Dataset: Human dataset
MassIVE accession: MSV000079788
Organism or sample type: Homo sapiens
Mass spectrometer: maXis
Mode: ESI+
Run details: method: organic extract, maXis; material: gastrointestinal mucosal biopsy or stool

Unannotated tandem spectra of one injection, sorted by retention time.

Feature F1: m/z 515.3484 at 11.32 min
DOMINANT (above 20% of base peak): 291.090,347.152,348.165,403.216,404.219,405.239,459.283. INTERMEDIATE (5-20%): 151.018,181.034,246.022,256.275,284.282,323.327,460.383.

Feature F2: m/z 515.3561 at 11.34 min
DOMINANT (above 20% of base peak): 291.093,347.159,348.156,403.225,404.232,459.284. INTERMEDIATE (5-20%): 45.907,127.055,197.047,236.281,256.280,283.309,342.138,513.433.

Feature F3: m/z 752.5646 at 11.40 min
DOMINANT (above 20% of base peak): 184.075,361.279,363.295. INTERMEDIATE (5-20%): 143.085,185.079,199.154,264.269,294.321,307.295,339.294,362.285,389.305,392.299,413.271.

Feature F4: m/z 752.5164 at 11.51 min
DOMINANT (above 20% of base peak): 184.063,361.254,363.270. INTERMEDIATE (5-20%): 129.047,135.110,185.067,265.248,294.295,337.257,339.283,362.256,392.274,613.529,709.464.

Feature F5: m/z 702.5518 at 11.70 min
DOMINANT (above 20% of base peak): 184.076,339.295. INTERMEDIATE (5-20%): 97.103,121.104,135.114,165.171,203.997,266.296,313.281,368.938,382.928,563.545,564.553,565.559.

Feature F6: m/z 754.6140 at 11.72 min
DOMINANT (above 20% of base peak): 184.083,361.298. INTERMEDIATE (5-20%): 145.108,146.992,173.138,308.317,330.300,337.290,338.301,339.304,363.309,365.323,392.309,573.512.

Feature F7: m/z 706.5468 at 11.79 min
DOMINANT (above 20% of base peak): 184.074. INTERMEDIATE (5-20%): 124.998,185.079,313.273,563.545,706.542. MINOR (below 5%): 145.093,260.998,266.287,341.286,364.262,407.250,528.021,551.339.

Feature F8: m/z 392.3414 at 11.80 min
DOMINANT (above 20% of base peak): 149.024,150.024,184.075,264.269,313.227. INTERMEDIATE (5-20%): 105.071,124.999,152.998,167.037,174.993,179.038,185.012,205.061,331.173.

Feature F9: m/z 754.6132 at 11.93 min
DOMINANT (above 20% of base peak): 184.084,337.289,361.290. INTERMEDIATE (5-20%): 146.991,185.082,204.096,294.333,307.318,339.311,363.311,364.319,365.311,466.344,614.603.

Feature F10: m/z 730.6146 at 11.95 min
DOMINANT (above 20% of base peak): 184.084,339.308. INTERMEDIATE (5-20%): 307.318,337.295,340.314,392.313. MINOR (below 5%): 125.008,135.124,185.087,308.315,341.314,589.587.

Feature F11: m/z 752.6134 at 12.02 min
DOMINANT (above 20% of base peak): 184.087,337.302,361.301,363.318,392.324. INTERMEDIATE (5-20%): 145.108,204.102,207.221,287.263,294.336,307.317,362.301,607.604,613.599.

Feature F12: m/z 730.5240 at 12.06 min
DOMINANT (above 20% of base peak): 184.061,339.265. INTERMEDIATE (5-20%): 307.279,337.250,340.267,392.263,591.526. MINOR (below 5%): 135.105,185.067,265.237,294.295,589.519,590.514,592.531.
